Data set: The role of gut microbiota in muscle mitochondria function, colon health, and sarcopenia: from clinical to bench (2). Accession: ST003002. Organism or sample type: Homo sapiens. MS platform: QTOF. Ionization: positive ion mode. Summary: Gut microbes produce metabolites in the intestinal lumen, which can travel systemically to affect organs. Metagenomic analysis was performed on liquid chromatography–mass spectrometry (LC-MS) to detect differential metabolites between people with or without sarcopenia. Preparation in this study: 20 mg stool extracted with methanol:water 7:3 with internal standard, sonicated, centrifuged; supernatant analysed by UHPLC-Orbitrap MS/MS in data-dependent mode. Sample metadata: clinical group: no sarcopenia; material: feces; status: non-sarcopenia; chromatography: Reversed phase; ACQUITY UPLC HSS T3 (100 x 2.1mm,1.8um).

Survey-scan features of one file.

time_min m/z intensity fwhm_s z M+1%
0.81 145.1 5.9e3 2 - -
0.81 307.1 5.5e3 2 - -
0.81 247.2 5.0e3 1 1 12
0.82 176.0 5.8e4 2 1 4
0.82 146.2 2.5e4 2 1 7
0.82 182.1 1.3e4 2 - -
0.82 313.1 9.6e3 2 - -
0.82 297.1 4.3e3 2 - -
0.82 241.2 3.7e3 2 - -
0.82 154.1 3.4e3 2 - -
0.82 132.0 3.4e3 2 1 17
0.82 291.1 2.6e3 2 1 27
0.83 94.1 5.8e4 2 1 4
0.83 165.1 2.0e4 4 1 14
0.83 132.1 1.1e4 3 1 5
0.83 179.1 8.6e3 3 - -
0.83 166.1 2.3e3 2 - -
0.84 138.1 1.1e5 3 1 4
0.84 145.1 2.9e4 3 1 8
0.84 297.2 1.2e4 2 1 14
0.84 144.1 1.0e4 3 - -
0.84 291.2 4.4e3 2 1 16
0.84 118.1 4.3e3 3 - -
0.84 303.2 3.4e3 2 1 13
0.84 128.1 2.9e3 3 - -
0.84 253.2 2.6e3 2 - -
0.84 160.1 6.0e5 3 1 6
0.84 176.1 1.5e4 2 1 7
0.84 130.1 2.6e3 2 - -
0.85 180.1 3.9e3 2 - -
0.85 439.1 3.4e3 3 1 15
0.85 130.1 2.0e3 3 - -
0.86 241.0 3.4e3 2 - -
0.86 363.1 2.9e3 4 1 11
0.87 176.0 1.3e4 3 - -
0.87 170.1 4.7e3 3 - -
0.87 198.1 2.3e3 2 - -
0.88 146.2 2.1e4 3 - -
0.88 129.1 2.6e3 4 - -
0.89 239.0 5.0e4 4 1 12
